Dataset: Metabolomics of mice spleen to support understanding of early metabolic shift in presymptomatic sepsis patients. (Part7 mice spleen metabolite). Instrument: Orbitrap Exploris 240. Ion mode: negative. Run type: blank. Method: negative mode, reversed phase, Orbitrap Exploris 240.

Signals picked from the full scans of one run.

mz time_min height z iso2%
402.851 11.43 2.5e4 - -
261.889 11.43 2.5e4 - -
186.114 11.43 2.4e4 - -
141.913 11.44 6.0e4 - -
233.890 11.44 4.9e4 - -
262.858 11.44 4.4e4 - -
384.874 11.44 3.9e4 - -
455.787 11.44 3.5e4 - -
130.984 11.44 3.3e4 - -
256.921 11.44 3.3e4 - -
276.896 11.44 3.2e4 - -
405.849 11.44 2.8e4 - -
722.792 11.44 2.6e4 - -
556.817 11.45 5.2e4 - -
394.817 11.45 4.1e4 - -
426.829 11.45 4.1e4 - -
250.884 11.45 3.8e4 - -
594.838 11.45 3.6e4 - -
236.879 11.45 3.2e4 - -
220.945 11.45 3.0e4 - -
667.704 11.45 2.8e4 - -
497.814 11.45 2.5e4 - -
539.826 11.46 4.1e4 - -
488.779 11.46 3.2e4 - -
262.888 11.46 3.1e4 - -
493.820 11.46 2.8e4 - -
482.811 11.46 2.8e4 - -
602.765 11.46 2.3e4 - -
102.933 11.47 7.2e4 - -
535.807 11.47 4.1e4 - -
343.893 11.47 3.9e4 - -
306.908 11.47 3.1e4 - -
407.879 11.47 3.1e4 - -
117.000 11.47 3.0e4 - -
363.883 11.48 3.4e4 - -
756.741 11.48 3.2e4 - -
231.924 11.48 3.0e4 - -
105.017 11.48 2.9e4 - -
260.902 11.48 2.8e4 - -
657.718 11.48 2.4e4 - -
137.896 11.48 2.4e4 - -
518.832 11.49 4.1e4 - -
178.961 11.49 3.9e4 - -
216.870 11.49 3.6e4 - -
290.890 11.49 3.2e4 - -
261.881 11.49 3.0e4 - -
128.871 11.49 2.6e4 - -
159.008 11.50 2.8e4 - -
147.942 11.50 2.6e4 - -
171.947 11.51 2.8e4 - -
131.944 11.51 2.8e4 - -
119.033 11.51 2.7e4 - -
488.808 11.51 2.5e4 - -
191.932 11.52 4.9e4 - -
212.921 11.52 4.6e4 - -
321.872 11.52 3.2e4 - -
221.843 11.52 3.0e4 - -
367.877 11.52 3.0e4 - -
244.884 11.52 2.8e4 - -
403.849 11.52 2.8e4 - -
193.997 11.52 2.6e4 - -
624.754 11.54 4.6e4 - -
238.858 11.54 4.0e4 - -
204.974 11.54 3.5e4 - -
148.939 11.54 2.6e4 - -
175.962 11.55 6.8e4 - -
162.934 11.55 3.5e4 - -
333.865 11.55 2.9e4 - -
319.890 11.55 2.4e4 - -
608.735 11.55 2.4e4 - -
271.228 11.56 4.6e4 - -
157.863 11.56 3.7e4 - -
790.696 11.56 3.4e4 - -
181.907 11.56 3.3e4 - -
173.876 11.56 2.9e4 - -
641.777 11.56 2.5e4 - -
464.803 11.57 4.7e4 - -
134.988 11.57 3.2e4 - -
388.890 11.57 2.5e4 - -
455.786 11.57 2.5e4 - -
104.929 11.58 4.2e4 - -
464.164 11.58 4.1e4 - -
365.884 11.58 3.9e4 - -
538.801 11.58 3.2e4 - -
193.840 11.58 2.9e4 - -
208.977 11.58 2.9e4 - -
482.811 11.58 2.7e4 - -
512.830 11.58 2.5e4 - -
550.799 11.59 3.6e4 - -
657.717 11.59 3.6e4 - -
579.812 11.59 3.3e4 - -
228.897 11.59 3.0e4 - -
527.808 11.59 2.3e4 - -
200.859 11.60 5.6e4 - -
330.899 11.60 4.7e4 - -
357.922 11.60 4.1e4 - -
83.931 11.60 4.0e4 - -
778.711 11.60 3.1e4 - -
302.874 11.60 3.0e4 - -
446.833 11.60 2.7e4 - -
